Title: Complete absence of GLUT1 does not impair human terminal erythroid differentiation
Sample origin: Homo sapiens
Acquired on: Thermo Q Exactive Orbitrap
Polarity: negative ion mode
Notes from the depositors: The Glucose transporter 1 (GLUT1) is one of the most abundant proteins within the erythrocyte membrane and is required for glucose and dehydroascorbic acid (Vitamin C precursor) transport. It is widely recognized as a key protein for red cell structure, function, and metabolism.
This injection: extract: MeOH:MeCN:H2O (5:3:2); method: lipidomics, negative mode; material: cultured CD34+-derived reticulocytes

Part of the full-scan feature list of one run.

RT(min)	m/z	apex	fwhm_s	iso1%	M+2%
0.55	247.120	1.8e4	30	-	-
0.55	156.980	1.4e4	6	-	-
0.56	156.894	8.1e4	43	-	-
0.56	132.922	1.7e4	25	-	-
0.56	146.024	1.5e4	4	-	-
0.57	159.893	8.8e4	42	-	-
0.57	201.904	4.0e4	40	-	-
0.57	279.160	6.2e4	3	-	-
0.57	141.021	6.1e4	10	-	-
0.57	178.977	2.6e4	40	-	-
0.57	215.165	2.3e4	7	-	-
0.57	191.107	2.0e4	18	-	-
0.57	198.088	1.6e4	7	-	-
0.58	198.905	3.5e4	39	-	-
0.58	153.091	1.7e4	10	-	-
0.59	307.155	6.2e4	4	25	-
0.59	265.955	1.5e4	5	-	-
0.59	204.903	6.2e4	39	-	-
0.59	158.892	5.3e4	37	-	-
0.59	182.009	1.3e4	6	-	-
0.59	281.176	1.3e4	4	-	-
0.60	293.176	1.1e5	4	16	-
0.60	164.894	6.0e4	36	-	-
0.60	240.059	1.6e4	4	-	-
0.60	178.061	1.5e4	3	-	-
0.60	263.165	1.5e4	4	-	-
0.60	238.119	1.4e4	4	-	-
0.60	175.062	1.3e4	6	-	-
0.61	265.181	8.8e4	4	18	-
0.61	192.958	7.1e4	42	-	-
0.61	221.191	2.7e4	3	-	-
0.61	155.107	2.2e4	45	-	-
0.61	200.903	2.2e4	35	-	-
0.61	226.994	1.3e4	3	-	-
0.61	237.135	1.2e4	3	-	-
0.61	196.097	1.2e4	3	-	-
0.61	311.186	5.9e4	4	-	-
0.61	405.265	3.6e4	3	-	-
0.61	1175.179	1.6e4	8	-	-
0.61	371.066	1.4e4	5	-	-
0.62	277.144	3.7e4	4	-	-
0.62	205.159	1.8e4	4	-	-
0.62	1028.161	1.4e4	4	-	-
0.63	291.160	6.9e4	4	-	-
0.63	155.081	5.0e4	58	-	-
0.63	196.108	3.3e4	42	-	-
0.63	141.190	2.8e4	2	-	-
0.63	271.109	2.6e4	3	-	-
0.63	185.092	2.5e4	54	-	-
0.63	671.381	2.2e4	2	-	-
0.63	243.160	1.9e4	4	-	-
0.63	587.979	1.8e4	3	-	-
0.63	286.166	1.7e4	5	-	-
0.63	253.097	1.6e4	2	-	-
0.63	248.174	1.6e4	2	-	-
0.63	195.077	1.5e4	5	-	-
0.63	391.174	4.5e4	4	-	-
0.63	179.082	4.1e4	63	-	-
0.63	187.133	3.0e4	6	-	-
0.63	501.304	1.5e4	7	-	-
0.63	226.119	1.5e4	9	-	-
0.63	238.156	1.3e4	3	-	-
0.63	260.963	1.2e4	3	-	-
0.64	160.892	9.3e4	43	-	-
0.64	209.154	5.1e4	4	-	-
0.64	284.162	1.9e4	54	-	-
0.64	240.969	1.4e4	6	-	-
0.64	1177.178	1.3e4	3	-	-
0.65	219.007	1.6e4	5	-	-
0.66	968.194	1.5e4	11	-	-
0.67	163.061	1.4e4	5	-	-
0.67	229.144	1.4e4	3	-	-
0.67	146.024	1.2e4	4	-	-
0.67	173.071	1.2e4	3	-	-
0.67	219.113	1.7e4	7	-	-
0.67	194.853	1.2e4	3	-	-
0.68	168.102	3.6e4	64	-	-
0.68	249.135	1.9e4	30	-	-
0.68	237.124	1.8e4	11	-	-
0.68	1176.179	1.4e4	7	-	-
0.68	218.093	1.4e4	3	-	-
0.69	268.983	5.0e4	4	-	-
0.69	186.113	3.4e4	54	-	-
0.69	203.904	3.0e4	38	-	-
0.69	593.123	2.9e4	23	-	-
0.69	187.097	2.7e4	63	-	-
0.69	188.128	2.3e4	60	-	-
0.69	238.870	1.9e4	5	-	-
0.69	164.071	1.5e4	3	-	-
0.70	383.099	3.1e4	4	-	-
0.70	168.113	2.8e4	38	-	-
0.70	240.871	2.6e4	15	-	-
0.70	213.908	2.2e4	57	-	-
0.70	173.081	2.1e4	59	-	-
0.70	171.077	2.0e4	27	-	-
0.70	487.096	1.9e4	5	-	-
0.70	146.081	1.9e4	56	-	-
0.70	150.001	1.3e4	4	-	-
0.71	137.071	1.4e5	69	-	-
0.71	301.097	1.3e5	3	21	-
0.71	391.208	1.0e5	3	25	-
0.71	263.066	6.8e4	3	-	-
0.71	207.113	5.6e4	64	-	-
0.71	201.149	5.0e4	4	-	-
0.71	204.114	4.8e4	47	-	-
0.71	182.081	4.0e4	66	-	-
0.71	402.070	3.8e4	3	-	-
0.71	471.119	3.5e4	3	-	-
0.71	401.072	3.5e4	3	-	-
0.71	473.211	3.3e4	2	-	-
0.71	405.091	3.3e4	4	-	-
0.71	206.905	2.9e4	38	-	-
0.71	180.102	2.9e4	62	-	-
0.71	228.085	2.6e4	3	-	-
0.71	296.023	2.5e4	4	-	-
0.71	265.103	2.5e4	3	-	-
0.71	365.072	2.5e4	3	-	-
0.71	323.088	2.5e4	3	-	-
0.71	174.113	2.5e4	58	-	-
0.71	240.059	2.0e4	13	-	-
0.71	147.066	1.9e4	25	-	-
0.71	172.105	1.7e4	2	-	-
0.71	215.165	1.5e4	6	-	-
0.72	162.892	1.4e5	41	-	-
0.72	389.117	1.3e5	3	14	-
0.72	320.068	1.3e5	3	-	-
0.72	157.086	1.1e5	69	-	-
0.72	211.094	6.9e4	3	-	-
0.72	161.893	6.2e4	40	-	-
0.72	321.064	4.8e4	6	-	-
0.72	202.903	4.4e4	40	-	-
0.72	367.122	4.3e4	3	-	-
0.72	162.066	3.8e4	47	-	-
0.72	325.179	3.7e4	2	-	-
0.72	210.124	3.5e4	48	-	-
0.72	234.125	3.3e4	58	-	-
0.72	283.069	2.8e4	2	-	-
0.72	133.039	2.8e4	48	-	-
0.72	257.151	2.3e4	57	-	-
0.72	231.125	2.3e4	43	-	-
0.72	295.025	2.2e4	3	-	-
0.72	261.136	1.7e4	21	-	-
0.72	237.135	1.7e4	5	-	-
0.72	154.105	1.4e4	6	-	-
0.72	193.098	3.8e4	69	-	-
0.72	242.220	3.1e4	62	-	-
0.72	158.081	2.6e4	61	-	-
0.72	159.938	2.6e4	81	-	-
0.72	141.190	2.4e4	5	-	-
0.72	270.146	2.2e4	39	-	-
0.72	261.075	2.2e4	2	-	-
0.72	305.069	2.1e4	7	-	-
0.72	137.034	2.1e4	43	-	-
0.72	223.108	2.0e4	38	-	-
0.72	227.140	1.9e4	51	-	-
0.72	875.143	1.5e4	3	-	-
0.72	245.150	1.3e4	5	-	-
0.72	278.151	1.3e4	4	-	-
0.73	195.113	5.3e4	69	-	-
0.73	174.066	2.7e4	43	-	-
0.73	327.181	2.7e4	3	-	-
0.73	249.149	2.0e4	9	-	-
0.73	243.125	2.0e4	39	-	-
0.73	287.151	1.6e4	9	-	-
0.73	157.061	1.6e4	16	-	-
0.73	233.104	1.4e4	15	-	-
0.74	247.170	1.1e5	5	16	-
0.74	140.071	9.7e4	189	-	-
0.74	190.098	8.4e4	52	-	-
0.74	176.082	7.3e4	53	-	-
0.74	148.050	4.5e4	43	-	-
0.74	182.093	3.6e4	42	-	-
0.74	211.145	3.2e4	62	-	-
0.74	136.050	2.8e4	41	-	-
0.74	166.061	1.9e4	25	-	-
0.74	246.125	1.8e4	40	-	-
0.74	134.071	1.5e4	15	-	-
0.74	149.060	1.5e4	12	-	-
0.74	211.108	7.1e4	186	-	-
0.74	125.071	6.9e4	52	-	-
0.74	180.077	2.7e4	39	-	-
0.74	131.070	2.1e4	58	-	-
0.74	266.151	1.9e4	47	-	-
0.74	252.135	1.7e4	29	-	-
0.74	176.959	1.5e4	8	-	-
0.75	297.244	3.6e4	62	-	-
0.75	183.077	2.4e4	60	-	-
0.75	202.098	3.9e4	46	-	-
0.75	126.055	3.0e4	59	-	-
0.75	177.077	2.1e4	40	-	-
0.75	156.102	1.7e4	57	-	-
0.75	216.114	1.7e4	17	-	-
0.75	176.092	1.5e4	9	-	-
0.75	147.029	1.4e4	4	-	-
0.75	594.122	1.3e4	3	-	-
0.76	151.087	7.0e4	65	-	-
0.76	163.087	6.9e4	65	-	-
0.76	171.067	2.9e4	44	-	-
0.76	189.077	2.3e4	36	-	-
0.76	131.060	2.2e4	48	-	-
